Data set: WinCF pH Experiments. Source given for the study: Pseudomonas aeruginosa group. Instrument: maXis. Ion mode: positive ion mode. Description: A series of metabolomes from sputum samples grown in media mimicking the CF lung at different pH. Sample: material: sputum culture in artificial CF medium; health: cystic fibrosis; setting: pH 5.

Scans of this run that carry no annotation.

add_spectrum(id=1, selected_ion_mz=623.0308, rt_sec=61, mz_values=[128.069,130.047,212.152,266.072,278.867,285.125,296.114,310.007,320.048,341.031,349.957,350.954,364.875,394.959,414.237,415.954,418.919,429.016,446.327,455.998,457.206,457.980,477.975,478.981,482.963,517.299,523.902,539.999,541.019,543.019,547.265,563.709,567.207,602.829,608.048,623.032], intensity_values=[22.0,20.6,24.2,29.1,15.2,23.8,20.6,15.7,17.5,16.1,19.7,19.3,19.3,17.9,29.1,17.5,21.5,17.5,14.8,17.9,14.3,36.8,22.4,25.6,17.5,21.5,15.7,33.6,15.2,33.2,19.7,19.7,24.2,17.9,14.8,100.0])

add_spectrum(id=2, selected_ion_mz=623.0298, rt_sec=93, mz_values=[113.084,189.070,219.962,227.082,290.928,295.004,330.064,339.088,339.172,356.949,361.916,371.976,395.061,403.262,412.762,415.958,431.176,457.984,458.027,475.995,477.990,490.973,503.044,533.128,540.006,554.019,558.012,558.060,560.043,590.042,600.873,620.948,621.111,621.388,621.502,623.033], intensity_values=[25.5,20.8,18.0,20.8,20.4,16.5,16.9,17.7,16.9,14.9,16.1,29.0,13.3,14.5,19.2,13.3,16.5,19.6,14.9,17.7,20.4,16.9,12.2,20.0,29.0,15.3,50.2,16.1,13.3,18.4,22.4,18.4,14.5,18.8,17.7,100.0])

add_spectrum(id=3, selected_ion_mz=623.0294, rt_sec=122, mz_values=[204.967,217.064,247.926,270.983,289.942,316.855,331.952,355.186,374.906,387.015,393.968,395.950,404.932,405.736,409.947,413.972,415.974,423.410,449.010,460.915,465.888,477.978,478.988,480.820,492.952,504.226,540.011,558.002,600.069,614.741,616.833,619.487,620.803,623.028], intensity_values=[14.7,9.6,13.1,11.2,10.9,7.7,12.1,16.0,13.4,8.6,11.8,17.9,14.7,9.6,10.5,10.9,19.5,7.4,11.2,17.6,11.5,11.5,18.2,8.0,8.3,10.2,41.5,14.1,13.1,14.4,9.6,9.3,13.7,100.0])

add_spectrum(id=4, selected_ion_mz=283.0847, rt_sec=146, mz_values=[98.095,100.072,108.006,110.075,119.034,123.118,126.131,129.098,136.062,136.930,137.065,150.133,157.070,164.929,169.113,183.121,197.154,201.014,205.146,212.129,231.120,232.961,240.176,241.033,257.172,263.155,266.155,271.176], intensity_values=[5.9,12.6,14.0,12.4,28.9,13.6,9.4,11.0,100.0,8.7,35.8,12.0,12.6,9.1,9.8,6.5,4.9,10.0,8.7,13.8,6.5,12.6,9.3,8.1,8.5,6.7,7.3,8.5])

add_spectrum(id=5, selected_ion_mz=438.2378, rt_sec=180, mz_values=[95.060,107.056,110.067,129.104,132.098,140.055,152.066,169.064,172.071,175.030,211.077,220.889,238.156,246.183,254.089,276.938,280.160,282.982,283.142,295.175,298.119,300.161,319.931,320.834,321.069,327.912,335.147,337.213,358.017,358.182,367.702,375.277,388.201,390.154,400.807,438.242], intensity_values=[46.7,43.7,40.0,42.2,34.1,31.9,41.5,40.7,28.9,40.0,60.8,37.1,40.7,27.4,35.6,32.6,40.0,37.1,28.9,34.1,26.7,34.8,28.2,30.4,29.6,35.6,36.3,40.0,34.1,37.8,45.2,42.2,45.9,41.5,32.6,100.0])

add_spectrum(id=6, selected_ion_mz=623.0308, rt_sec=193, mz_values=[129.104,156.071,187.110,195.123,207.150,213.118,241.039,254.077,255.139,259.101,266.072,267.204,275.990,314.169,325.193,343.160,354.011,361.198,371.815,371.973,393.960,405.097,414.003,427.248,440.802,455.920,455.983,458.989,477.979,490.163,537.291,540.009,540.068,541.028,558.036,623.036], intensity_values=[25.4,22.8,19.7,21.0,23.7,18.0,18.4,20.2,22.4,26.7,19.7,23.3,23.3,32.5,27.2,24.6,25.9,21.9,18.9,20.2,20.2,19.7,18.4,19.7,18.4,30.7,20.2,20.2,21.5,21.0,24.1,37.3,24.6,25.0,20.2,100.0])

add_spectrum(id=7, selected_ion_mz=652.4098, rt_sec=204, mz_values=[119.095,120.067,131.067,133.084,134.087,135.096,142.111,146.074,152.056,158.096,175.095,177.114,187.148,192.088,219.991,221.137,239.145,265.157,300.099,301.985,328.113,358.980,371.233,382.714,407.224,408.187,415.274,424.876,425.876,441.277,446.861,458.240,470.801,495.011,533.262,652.419], intensity_values=[9.8,12.1,11.4,100.0,13.0,16.3,9.4,9.6,12.3,12.1,8.9,25.2,8.9,11.6,10.5,11.2,13.8,12.7,10.3,10.5,10.3,11.2,12.1,10.3,13.6,11.2,13.6,11.2,9.6,10.0,9.8,12.3,12.7,13.2,9.6,12.3])

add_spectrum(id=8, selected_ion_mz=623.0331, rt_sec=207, mz_values=[120.080,126.057,133.091,136.073,173.126,185.090,233.966,241.135,254.993,258.078,267.159,283.015,284.173,289.147,300.065,309.238,316.148,320.126,335.245,352.021,354.887,357.013,374.096,413.304,431.040,433.764,440.914,447.101,477.993,513.252,519.028,524.039,533.712,535.252,558.037,623.031], intensity_values=[23.2,24.2,22.3,22.8,24.2,21.8,21.3,24.2,29.4,21.3,28.0,35.1,21.3,23.7,33.7,26.1,23.7,24.2,27.5,22.3,21.8,21.8,25.6,24.6,25.1,21.8,26.5,23.2,61.1,27.0,22.8,22.8,23.2,22.8,28.4,100.0])

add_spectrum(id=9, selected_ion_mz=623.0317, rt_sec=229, mz_values=[101.072,120.080,133.088,142.947,159.092,171.951,183.140,246.105,247.085,265.122,282.123,291.953,317.025,317.787,323.192,334.823,336.900,342.836,349.720,393.971,424.938,437.914,446.151,460.788,463.142,474.855,477.675,477.993,488.268,499.222,511.003,513.085,515.208,540.001,610.811,623.027], intensity_values=[43.5,33.9,100.0,39.1,35.6,48.7,64.3,32.2,39.1,45.2,35.6,40.9,34.8,44.3,41.7,45.2,46.9,60.0,58.3,39.1,41.7,52.1,35.6,37.4,38.3,42.6,45.2,67.8,40.9,33.0,41.7,34.8,58.3,38.3,48.7,86.1])

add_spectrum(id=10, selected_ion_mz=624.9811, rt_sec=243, mz_values=[100.078,189.092,228.922,243.099,251.041,284.133,302.124,310.883,312.930,314.017,328.204,331.954,354.004,368.904,370.058,428.996,456.939,457.211,459.976,465.147,477.988,506.224,512.140,529.043,536.890,539.998,540.996,558.021,605.967,606.953,607.959,608.950,609.940,610.973,622.031,623.032], intensity_values=[12.6,11.4,14.0,17.2,11.7,13.0,11.2,11.0,11.0,14.4,11.4,10.8,12.1,13.7,17.6,13.7,13.0,10.8,10.8,12.4,11.9,12.1,11.7,13.7,14.2,32.0,11.0,17.2,16.5,19.7,42.8,12.4,14.4,11.9,76.9,100.0])

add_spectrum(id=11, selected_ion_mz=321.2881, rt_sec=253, mz_values=[95.063,105.078,107.062,110.072,113.046,120.084,121.042,122.950,123.076,137.060,141.141,152.054,155.094,159.117,160.122,180.016,188.016,196.115,202.021,206.973,211.068,217.160,220.103,226.026,226.089,233.188,234.190,235.056,236.943,240.092,257.108,279.302,281.128,286.160,314.168], intensity_values=[10.2,6.8,12.5,13.2,13.6,11.3,11.9,7.4,12.7,11.7,11.7,11.0,10.2,10.6,11.5,7.9,10.6,13.0,11.7,8.1,9.8,24.2,7.9,10.2,9.3,100.0,56.7,8.5,10.0,7.2,13.4,5.1,7.4,12.3,8.7])

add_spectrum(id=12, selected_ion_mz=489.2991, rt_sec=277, mz_values=[111.078,127.075,159.100,206.924,235.099,245.108,269.108,283.122,293.184,296.902,297.148,305.002,310.133,317.089,319.245,326.988,331.214,335.020,365.024,375.211,381.137,395.257,397.159,401.086,413.263,415.100,431.280,450.769,452.274,455.364,469.426,470.281,471.292,472.908,472.956,489.303], intensity_values=[21.0,27.8,17.2,17.8,20.4,18.4,21.3,16.2,14.6,17.5,19.1,22.6,14.9,14.2,18.1,20.4,17.8,13.9,17.8,15.5,21.3,14.6,17.2,20.7,14.2,21.7,14.2,17.2,17.8,21.0,16.2,34.0,17.2,15.2,15.5,100.0])

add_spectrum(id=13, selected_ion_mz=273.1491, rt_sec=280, mz_values=[91.050,97.064,107.085,114.992,135.121,157.021,175.166,179.070,184.112,186.083,195.117,203.113,204.117,205.147,206.109,207.084,213.097,214.146,222.133,231.137,244.128,253.134], intensity_values=[76.2,59.2,81.5,59.2,64.6,52.3,53.9,50.8,50.8,55.4,65.4,57.7,54.6,51.6,89.2,51.6,50.0,50.8,100.0,95.4,72.3,79.2])

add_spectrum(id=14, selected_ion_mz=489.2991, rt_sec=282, mz_values=[133.105,158.914,181.119,185.134,188.114,225.163,228.150,254.124,302.168,311.131,319.131,337.254,351.148,362.419,365.160,367.180,389.169,406.141,413.264,414.266,414.338,414.370,415.284,421.714,431.278,444.306,446.251,452.259,454.299,456.257,470.284,471.285,472.285,474.171,487.732,489.301], intensity_values=[5.2,6.0,7.2,6.4,6.1,7.9,5.9,6.5,5.7,5.3,5.4,5.2,5.2,6.0,5.5,6.1,5.2,8.0,25.2,7.9,5.4,7.1,6.3,6.2,7.5,6.5,6.8,8.6,6.2,6.2,53.1,21.3,8.5,5.5,5.3,100.0])

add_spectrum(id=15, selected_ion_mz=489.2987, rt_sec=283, mz_values=[159.115,172.906,175.053,184.979,201.124,210.130,227.142,254.077,259.943,277.143,291.158,294.980,309.000,321.126,351.834,377.196,391.089,395.243,401.735,413.267,413.719,414.269,415.269,427.272,429.160,431.267,434.261,443.279,444.309,453.719,470.281,471.285,476.290,482.260,487.245,489.297], intensity_values=[8.5,9.5,10.7,13.0,13.8,13.4,13.6,8.3,9.1,10.5,12.3,7.7,8.1,10.1,9.7,9.9,8.9,8.5,14.6,38.3,7.9,23.9,11.1,9.1,11.5,15.6,9.1,8.3,8.1,11.9,16.6,17.8,9.5,8.1,8.1,100.0])

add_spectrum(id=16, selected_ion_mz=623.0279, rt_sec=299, mz_values=[142.149,177.095,191.964,249.151,277.153,308.078,340.829,343.292,347.126,351.204,353.013,358.186,365.274,373.960,385.078,438.192,439.204,444.934,456.981,457.187,477.989,478.035,485.211,495.980,497.287,501.885,520.990,525.915,533.119,538.009,540.004,540.072,557.998,559.926,565.272,623.034], intensity_values=[43.3,40.2,33.1,44.9,32.3,37.8,37.8,34.6,35.4,40.2,40.9,31.5,36.2,55.9,35.4,50.4,39.4,37.0,35.4,37.8,71.7,40.9,36.2,32.3,29.1,44.9,38.6,35.4,33.1,33.9,100.0,40.2,53.6,49.6,33.9,67.7])

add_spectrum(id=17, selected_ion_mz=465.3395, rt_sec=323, mz_values=[104.114,124.997,136.083,138.909,142.932,151.027,184.072,185.079,219.034,234.103,240.028,246.854,258.120,263.193,264.273,265.187,266.178,266.912,276.092,282.280,283.313,289.309,294.966,304.145,309.671,320.948,324.999,328.059,355.243,384.279,407.079,422.818,426.279,439.338,442.351,462.483], intensity_values=[11.8,9.1,11.2,10.7,17.6,13.6,100.0,24.6,9.5,12.0,8.9,9.7,17.6,9.9,12.6,9.9,9.7,9.5,10.3,13.4,8.9,8.9,8.9,10.5,12.4,8.9,9.5,10.9,10.1,10.3,12.4,8.9,9.3,9.9,11.0,13.6])

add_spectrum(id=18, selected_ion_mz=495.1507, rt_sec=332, mz_values=[133.080,141.094,147.119,149.100,166.059,172.217,184.072,185.071,209.083,237.102,241.132,245.871,255.060,268.157,279.186,284.884,294.073,297.052,311.254,313.302,331.228,333.192,337.228,341.233,345.098,357.990,375.238,393.120,416.835,437.190,438.064,438.193,438.272,452.057,459.180,495.153], intensity_values=[10.7,14.0,14.0,20.8,10.7,16.3,29.1,13.5,13.5,12.4,10.3,12.1,13.3,11.9,11.9,11.9,12.1,15.4,10.3,10.5,11.4,11.0,12.8,10.3,13.5,13.8,14.2,12.4,10.3,11.7,16.6,21.4,10.7,14.5,12.6,100.0])

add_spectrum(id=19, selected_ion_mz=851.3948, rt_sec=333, mz_values=[129.052,133.034,147.006,180.035,183.099,184.072,205.064,211.030,270.270,274.051,282.143,292.197,301.140,322.392,360.326,383.897,395.188,395.216,401.329,410.935,417.212,429.828,437.193,438.194,439.205,440.835,448.855,454.194,466.077,469.163,475.171,536.231,676.976,709.893,794.049,833.260], intensity_values=[13.3,11.6,8.3,8.8,10.4,14.6,10.4,7.8,14.6,12.4,7.3,7.1,8.0,8.0,9.7,8.3,11.1,7.0,8.8,8.2,7.5,7.3,100.0,37.7,13.1,7.7,9.5,7.3,9.0,7.0,9.7,8.8,7.5,8.7,7.5,7.5])

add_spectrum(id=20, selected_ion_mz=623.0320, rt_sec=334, mz_values=[143.082,151.073,191.125,205.036,209.106,289.157,291.946,298.981,318.975,334.158,335.190,337.191,351.950,354.984,413.000,415.976,416.969,424.913,437.193,437.290,444.197,444.867,455.996,457.976,468.027,471.975,492.251,500.880,540.010,558.003,565.334,569.150,578.927,591.197,620.423,623.030], intensity_values=[20.2,22.0,20.6,23.8,22.0,21.5,18.4,19.3,20.2,22.0,19.3,26.0,18.4,23.3,22.9,22.9,23.8,19.3,48.0,20.2,22.4,25.1,22.0,24.7,28.7,21.5,19.3,20.2,33.6,22.4,20.6,25.6,20.2,26.0,18.8,100.0])

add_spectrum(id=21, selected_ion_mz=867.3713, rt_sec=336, mz_values=[132.103,201.084,222.881,269.066,277.110,298.356,315.357,323.228,351.208,386.754,407.080,416.413,421.327,437.195,443.334,448.363,451.157,453.166,453.247,454.171,454.247,454.499,455.164,455.222,456.192,457.167,457.904,502.158,558.023,565.226,568.889,596.943,619.072,703.051,772.045,814.319], intensity_values=[2.9,2.7,2.3,3.0,2.9,2.8,2.8,2.3,2.2,2.2,3.1,3.0,2.6,5.9,2.8,2.5,2.9,100.0,5.7,33.1,5.9,3.2,15.5,2.2,4.1,2.4,2.8,2.6,3.0,2.3,2.2,3.1,2.9,2.6,3.0,2.5])

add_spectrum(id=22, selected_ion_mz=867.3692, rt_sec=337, mz_values=[107.969,112.896,177.129,187.053,307.106,313.021,321.233,323.249,339.279,355.269,407.979,417.911,437.183,451.215,453.164,454.097,454.176,455.151,456.714,458.168,489.992,499.080,538.748,562.747,564.890,569.079,618.989,620.607,628.864,643.993,644.720,697.009,722.143,806.990,808.103,809.126], intensity_values=[9.8,9.6,8.4,13.0,6.7,9.1,6.2,9.3,8.4,7.6,8.3,7.2,8.4,6.7,100.0,7.1,34.2,6.6,7.6,7.1,9.4,7.6,7.2,6.7,6.2,9.3,9.4,12.0,6.6,6.7,7.7,6.6,6.4,11.3,8.3,9.3])

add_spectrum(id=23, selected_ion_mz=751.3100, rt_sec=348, mz_values=[123.043,142.947,184.072,207.056,261.079,304.850,305.106,308.180,313.264,320.999,336.224,336.258,337.101,337.155,337.254,338.113,347.212,357.108,393.298,436.435,437.190,437.482,438.188,456.213,460.807,480.839,504.044,512.739,514.095,523.640,547.166,584.220,598.162,604.867,692.017,696.988], intensity_values=[11.8,12.2,13.1,11.6,13.1,10.9,12.2,15.3,12.7,18.4,11.6,10.4,20.4,11.3,12.4,10.7,11.3,13.3,16.2,12.7,100.0,12.7,15.1,11.8,9.8,11.8,13.3,10.7,10.9,11.3,10.4,10.7,16.4,11.3,10.2,10.0])

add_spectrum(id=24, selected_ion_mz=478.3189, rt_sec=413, mz_values=[105.078,129.099,133.100,164.954,176.062,177.113,180.956,184.074,198.931,205.087,222.092,224.097,229.988,238.141,246.757,270.323,277.975,283.105,287.129,291.097,293.177,303.192,310.907,331.003,338.902,340.202,340.242,343.233,343.259,347.252,348.182,365.259,413.214,434.311,476.272,478.319], intensity_values=[10.7,13.2,8.3,12.2,10.2,11.1,10.7,12.4,11.5,11.3,12.0,9.8,8.5,9.2,10.2,9.2,8.5,11.5,9.6,12.0,18.6,11.5,10.5,9.0,9.6,9.8,8.5,11.5,8.6,9.4,9.2,8.8,9.8,10.5,8.5,100.0])

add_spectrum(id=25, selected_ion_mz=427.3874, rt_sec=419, mz_values=[110.075,114.092,116.103,123.076,125.000,132.105,133.082,146.060,166.167,171.136,179.064,181.096,183.185,184.074,194.119,195.039,216.974,217.120,219.117,229.193,234.873,237.111,248.976,272.173,285.143,310.270,315.177,324.325,325.327,326.332,335.351,339.226,359.188,367.215,393.365,410.347], intensity_values=[5.7,6.6,5.7,5.1,6.2,8.2,10.1,6.2,6.1,6.4,5.0,5.7,7.7,5.3,5.6,5.6,9.1,5.4,5.3,6.3,5.5,5.9,6.2,5.2,6.7,6.2,6.1,100.0,37.5,8.2,5.3,8.8,5.5,6.5,5.9,5.9])

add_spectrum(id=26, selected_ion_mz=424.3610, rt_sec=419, mz_values=[95.064,120.902,122.055,123.120,125.097,127.147,149.098,151.144,166.128,167.070,184.060,191.104,199.007,200.901,207.981,209.120,217.062,222.113,264.273,292.303,303.186,304.298,308.969,320.934,323.285,324.325,325.326,326.980,341.285,341.310,351.201,354.352,355.340,357.224,393.353,403.191], intensity_values=[7.8,10.0,9.2,7.0,7.8,10.2,10.5,7.0,11.4,7.2,9.2,10.0,10.8,7.0,9.1,10.0,6.2,8.6,8.4,7.0,6.7,8.1,11.1,7.0,12.0,100.0,9.1,8.6,8.4,12.2,9.7,6.6,8.8,14.2,7.8,6.6])

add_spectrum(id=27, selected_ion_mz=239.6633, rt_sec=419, mz_values=[91.050,93.066,95.089,107.082,107.977,116.985,136.930,137.130,144.075,145.065,149.105,151.109,157.085,157.110,159.120,164.077,164.154,165.100,167.070,172.081,178.080,186.222,196.101,203.108,204.115,218.135,225.202], intensity_values=[33.3,33.3,30.9,42.3,26.8,54.5,37.4,32.5,47.1,46.3,46.3,54.5,48.8,56.1,34.2,35.8,42.3,48.0,42.3,27.6,56.9,33.3,53.7,55.3,100.0,68.3,48.8])

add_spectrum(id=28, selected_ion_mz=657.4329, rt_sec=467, mz_values=[117.086,149.060,158.949,164.936,198.900,234.854,237.108,258.272,265.300,267.122,268.128,269.124,285.117,319.258,323.183,323.227,323.799,324.185,347.255,347.285,362.309,379.289,389.306,415.170,433.175,471.233,482.504,500.852,527.299,528.289,581.243,581.320,582.247,584.374,637.293,638.303], intensity_values=[12.9,11.6,13.7,12.9,13.1,11.8,11.4,12.2,13.3,88.8,29.7,13.3,12.5,24.9,100.0,22.4,13.9,16.2,19.3,11.6,11.6,13.5,11.6,28.6,29.7,29.7,15.1,12.2,28.0,19.1,31.3,12.2,42.3,13.5,15.6,12.5])

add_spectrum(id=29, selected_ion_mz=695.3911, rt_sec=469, mz_values=[132.000,140.069,163.099,169.173,171.068,175.127,176.133,182.014,184.050,184.073,191.098,193.090,204.160,208.107,259.124,263.245,290.166,324.150,335.216,339.290,372.164,381.257,392.336,414.812,423.259,435.293,437.299,441.841,478.257,478.336,484.923,581.248,583.638,633.443,635.386,695.390], intensity_values=[11.4,10.3,10.8,18.3,11.0,12.3,10.3,11.4,14.8,20.9,12.0,10.8,17.6,11.0,10.5,12.3,12.9,10.5,28.8,10.1,11.6,10.5,13.3,11.4,10.5,10.1,11.0,15.1,10.5,10.1,15.5,12.7,11.8,12.5,11.4,100.0])

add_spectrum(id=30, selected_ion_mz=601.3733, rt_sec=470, mz_values=[104.074,104.106,112.091,119.084,133.084,149.060,163.109,177.047,217.044,221.829,228.138,250.116,267.122,267.161,268.124,291.182,300.319,321.245,323.183,323.215,323.240,323.285,324.190,325.211,325.275,337.196,349.199,368.236,414.290,415.170,415.241,453.529,471.230,502.273,527.299,586.422], intensity_values=[10.3,14.3,10.9,14.5,34.1,13.2,22.5,14.1,15.7,10.9,10.9,11.4,96.9,13.8,15.9,10.7,11.2,12.4,100.0,10.5,13.2,12.6,39.0,15.1,11.2,15.7,12.8,13.4,12.0,15.3,14.1,12.0,18.4,11.6,18.4,10.5])

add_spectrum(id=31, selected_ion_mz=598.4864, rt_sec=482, mz_values=[117.090,125.135,133.086,134.093,135.103,141.166,153.159,155.014,165.090,169.044,169.196,177.112,178.117,178.991,211.238,213.141,230.247,244.256,249.145,270.332,276.208,277.104,279.089,279.136,280.083,292.159,299.290,307.197,361.334,395.294,410.298,449.196,497.385,537.562,575.684,581.503], intensity_values=[10.5,11.3,100.0,12.1,10.9,13.5,11.1,12.5,16.1,10.7,9.9,27.8,10.5,12.5,10.9,10.9,11.3,10.7,10.9,14.7,11.9,13.7,12.3,9.9,11.7,10.5,18.8,9.9,11.5,11.5,13.7,9.9,12.9,13.5,10.5,15.5])

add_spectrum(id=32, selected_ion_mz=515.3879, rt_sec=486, mz_values=[119.045,174.126,177.124,185.084,193.134,204.140,212.057,216.064,239.051,245.036,248.125,249.130,255.288,261.117,266.134,286.305,287.153,307.147,312.279,318.166,337.268,344.182,344.210,345.192,378.340,384.251,395.350,402.727,404.201,405.200,405.231,405.308,456.365,512.560,513.846,515.393], intensity_values=[10.6,10.4,10.9,11.9,10.9,11.1,11.5,10.9,11.1,11.9,17.5,13.1,14.0,11.1,23.2,11.5,10.4,10.6,12.7,10.9,12.5,28.8,12.5,10.9,14.0,13.8,10.6,13.8,25.9,14.0,12.5,15.9,11.9,10.9,10.4,100.0])

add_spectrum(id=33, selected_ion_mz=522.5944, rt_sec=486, mz_values=[134.065,138.093,167.083,172.120,184.073,190.118,195.117,197.078,210.116,213.068,218.114,220.024,225.079,228.240,234.112,240.271,247.060,257.191,264.126,266.165,273.995,282.276,283.259,309.272,319.223,321.268,321.329,323.106,403.310,409.183,412.205,434.874,441.319,446.277,486.662,522.594], intensity_values=[12.4,10.7,17.3,20.0,9.3,11.6,12.0,9.6,16.7,14.9,12.2,9.3,10.2,14.2,14.0,14.0,9.8,10.9,11.1,16.4,20.9,11.6,11.1,10.9,11.3,11.1,10.2,10.7,10.2,13.1,14.7,10.0,10.9,11.3,14.2,100.0])

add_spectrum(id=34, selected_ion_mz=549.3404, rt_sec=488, mz_values=[118.078,120.086,124.088,127.113,161.064,185.080,191.098,199.054,207.068,225.077,225.124,264.288,274.035,276.155,277.153,286.137,304.155,306.987,328.214,333.199,349.857,374.318,377.193,378.219,379.218,379.284,419.182,432.184,437.216,466.300,489.316,490.337,546.368,546.447,547.366,549.336], intensity_values=[14.1,14.3,13.1,16.7,13.6,19.3,15.2,15.7,15.0,25.2,20.9,15.0,14.5,26.4,13.3,13.8,23.1,15.2,15.5,15.0,13.8,15.7,20.7,21.7,14.3,15.7,13.6,14.3,28.8,14.1,20.9,23.8,20.7,15.7,14.5,100.0])

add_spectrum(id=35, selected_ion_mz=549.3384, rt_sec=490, mz_values=[125.071,125.091,133.089,139.081,142.057,179.068,185.081,185.182,186.079,189.051,189.130,192.033,197.080,205.093,225.074,226.076,253.146,266.178,273.147,289.222,314.232,333.203,365.312,366.377,377.191,378.223,386.351,393.274,409.377,437.211,437.265,489.317,490.316,546.364,547.381,549.337], intensity_values=[11.7,11.0,10.6,11.9,11.7,17.8,17.8,11.6,10.3,11.2,11.0,11.4,11.7,11.6,52.3,17.8,10.8,11.9,11.0,11.4,10.5,11.7,10.8,10.5,43.5,23.3,10.6,13.4,11.7,23.9,13.8,42.2,13.2,20.4,11.2,100.0])

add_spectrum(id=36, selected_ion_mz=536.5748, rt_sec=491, mz_values=[104.108,109.101,111.076,166.095,175.174,177.052,182.162,184.073,195.114,204.137,211.065,213.184,219.205,236.078,250.150,251.118,254.143,274.265,285.146,285.246,307.876,337.228,352.203,356.079,363.184,367.371,380.284,389.185,397.366,398.367,436.297,478.327,491.330,521.435,534.564,536.574], intensity_values=[5.7,5.2,5.9,5.7,6.3,6.1,6.6,8.5,5.3,5.8,7.6,6.1,6.6,7.2,6.5,6.4,7.0,6.1,7.2,5.3,7.4,6.2,6.2,6.2,5.4,5.7,5.6,5.7,44.0,9.0,5.9,5.4,5.5,6.5,5.5,100.0])

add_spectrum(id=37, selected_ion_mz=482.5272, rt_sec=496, mz_values=[95.091,100.097,135.112,149.064,152.135,159.966,171.117,176.062,178.906,179.073,186.222,191.073,197.081,207.061,209.123,225.069,226.249,240.236,254.278,256.268,259.281,278.153,282.313,285.270,286.310,286.355,299.077,338.334,340.292,347.289,392.375,418.398,451.060,456.535,464.509,482.527], intensity_values=[15.3,15.3,17.1,17.7,15.9,17.7,20.1,17.4,18.3,38.1,18.3,16.5,15.6,16.8,15.9,30.3,27.6,18.9,21.9,14.7,15.9,19.2,21.6,17.4,15.9,20.4,15.9,16.5,29.1,17.4,15.9,14.1,15.6,21.0,34.2,100.0])

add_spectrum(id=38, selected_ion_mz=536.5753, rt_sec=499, mz_values=[95.087,99.092,117.088,121.102,132.096,147.078,147.119,149.129,163.055,163.144,177.050,186.075,204.135,213.074,216.058,239.093,247.241,253.215,256.264,257.249,261.076,271.140,273.282,280.130,282.317,284.288,286.315,302.227,327.796,369.221,397.367,423.333,453.440,493.054,504.485,536.571], intensity_values=[4.3,4.8,4.1,4.3,4.2,4.2,10.3,4.2,4.7,4.5,4.4,4.8,4.5,5.9,4.0,4.5,5.7,5.0,7.9,5.1,4.6,4.3,5.5,4.3,4.4,13.1,4.9,4.4,5.0,4.8,8.3,4.5,4.3,5.1,4.4,100.0])

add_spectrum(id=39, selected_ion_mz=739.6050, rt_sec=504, mz_values=[112.947,125.002,137.076,140.069,184.072,185.077,186.077,191.131,197.110,228.141,334.997,340.261,351.260,360.292,363.351,378.294,379.304,380.284,381.184,381.296,381.355,382.197,382.296,383.300,383.403,384.201,385.237,396.121,403.282,422.213,454.488,459.424,461.364,475.301,581.460,677.431], intensity_values=[4.6,5.0,4.5,4.2,34.4,17.5,6.2,4.5,4.4,4.5,4.4,5.1,4.6,4.4,4.2,4.7,4.1,5.7,5.4,100.0,5.8,4.3,31.7,5.0,5.0,4.4,8.1,4.3,4.4,4.7,6.4,4.5,4.4,6.9,4.7,4.3])

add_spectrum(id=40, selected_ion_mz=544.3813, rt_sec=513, mz_values=[128.072,133.085,141.080,161.060,162.067,165.053,167.068,174.079,179.068,180.081,183.060,184.074,185.080,186.084,189.056,191.068,191.106,197.080,206.964,207.062,208.071,225.073,226.079,227.087,240.195,258.133,265.236,281.144,295.267,306.215,321.212,355.194,370.249,469.345,477.384,542.427], intensity_values=[8.8,7.0,8.6,7.0,10.0,16.7,8.0,7.6,9.4,9.8,7.1,13.5,41.2,7.0,14.6,6.9,9.0,22.1,7.6,26.7,13.6,100.0,29.2,9.2,7.6,8.0,8.6,12.5,7.1,7.3,7.1,9.3,8.2,6.7,6.7,6.7])
